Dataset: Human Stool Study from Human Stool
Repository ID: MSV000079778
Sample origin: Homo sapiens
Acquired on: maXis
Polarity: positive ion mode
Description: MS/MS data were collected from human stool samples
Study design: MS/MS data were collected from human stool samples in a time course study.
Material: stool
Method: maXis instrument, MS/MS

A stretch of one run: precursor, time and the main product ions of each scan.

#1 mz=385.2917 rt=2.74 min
STRONG (>40%) at m/z 385.2921.
MEDIUM (10-40%) at m/z 175.1119, 185.0172, 186.9828, 265.2519, 271.1733, 324.3540, 327.2279, 328.2614, 343.2245, 346.1890.
WEAK (<10%) at m/z 202.1236, 239.1791, 258.7687, 319.9088, 331.1770, 343.8260, 381.1553.

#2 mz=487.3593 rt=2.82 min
STRONG (>40%) at m/z 487.3620.
WEAK (<10%) at m/z 72.9381, 89.1270, 165.1034, 168.9025, 187.0100, 206.9935, 217.1473, 292.0887, 302.1306, 321.2344, 333.0209, 346.1780, 368.1057, 368.1782, 371.1718, 395.2678, 449.3079.

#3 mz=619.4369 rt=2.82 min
STRONG (>40%) at m/z 477.9940, 540.0026, 619.4387.
MEDIUM (10-40%) at m/z 180.1000, 289.9530, 327.2309, 329.2427, 371.1620, 393.9648, 413.9664, 415.9623, 455.9920, 457.9818, 475.9958, 522.1085, 527.3220, 541.0090, 558.0180.

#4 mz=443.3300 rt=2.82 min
STRONG (>40%) at m/z 443.3349.
MEDIUM (10-40%) at m/z 180.9520.
WEAK (<10%) at m/z 115.9713, 139.1002, 162.9115, 170.9859, 184.8886, 184.9174, 201.0315, 205.1929, 214.9865, 240.1270, 278.1472, 296.0837, 331.0288, 380.7869, 392.1659, 441.3492.

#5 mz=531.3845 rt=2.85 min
STRONG (>40%) at m/z 531.3860.
WEAK (<10%) at m/z 147.0766, 204.0954, 214.9678, 223.1253, 268.0989, 285.1258, 312.9505, 315.1098, 335.1356, 347.2516, 359.2021, 397.2762, 406.3768, 444.7776, 470.2858, 490.2739, 529.3838.

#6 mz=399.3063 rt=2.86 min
STRONG (>40%) at m/z 399.3072.
MEDIUM (10-40%) at m/z 123.1153, 139.9924, 215.0319, 297.1931, 379.3123, 381.2993.
WEAK (<10%) at m/z 111.0500, 136.0784, 149.1522, 163.1452, 176.1711, 178.9841, 179.0027, 190.9033, 271.0819, 289.1306, 357.1942.

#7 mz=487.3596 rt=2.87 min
STRONG (>40%) at m/z 487.3580.
MEDIUM (10-40%) at m/z 181.0547, 241.0923, 327.2296, 337.1820, 351.2476, 371.2569.
WEAK (<10%) at m/z 112.9686, 177.1223, 198.0777, 201.0232, 209.0551, 282.0631, 339.1763, 345.9676, 364.1961, 373.2367, 427.3617.

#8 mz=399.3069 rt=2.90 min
STRONG (>40%) at m/z 399.3063.
MEDIUM (10-40%) at m/z 379.3136.
WEAK (<10%) at m/z 115.9564, 117.9607, 123.1186, 141.0882, 143.0142, 147.1222, 163.1468, 169.0111, 169.0401, 172.1367, 174.0353, 181.9857, 347.9965, 354.3175, 397.2690, 397.3063.

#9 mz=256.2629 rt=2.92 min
STRONG (>40%) at m/z 256.2633.
MEDIUM (10-40%) at m/z 102.0851, 117.1085, 130.1197, 133.1012, 139.9851, 141.0030, 144.9938, 149.1277, 170.9961, 172.1722, 197.1078, 200.1955, 202.0839, 212.2391, 228.8916, 229.9039, 253.9026.

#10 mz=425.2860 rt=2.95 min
STRONG (>40%) at m/z 425.2859.
MEDIUM (10-40%) at m/z 174.9920, 189.0132.
WEAK (<10%) at m/z 117.9792, 120.1002, 124.0820, 130.0824, 133.0027, 157.0987, 167.0355, 183.0477, 187.0294, 199.1167, 202.8760, 239.0378, 255.1758, 265.8479, 375.0870.

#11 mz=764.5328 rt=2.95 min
STRONG (>40%) at m/z 764.5320.
MEDIUM (10-40%) at m/z 115.0811, 380.2562, 389.2642, 409.2695, 438.2794, 447.2910, 467.3035, 467.8359, 496.3214, 496.8137, 525.3426, 554.3765, 555.3910, 612.4172, 621.4321, 641.4223, 738.4977.

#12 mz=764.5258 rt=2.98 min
STRONG (>40%) at m/z 447.2867, 525.3350, 764.5156.
MEDIUM (10-40%) at m/z 157.1054, 207.1482, 215.1347, 233.1825, 351.7407, 389.2618, 438.3069, 496.3313, 496.8336, 497.3373, 501.3584, 526.3668, 583.3853, 696.3519, 753.6409.
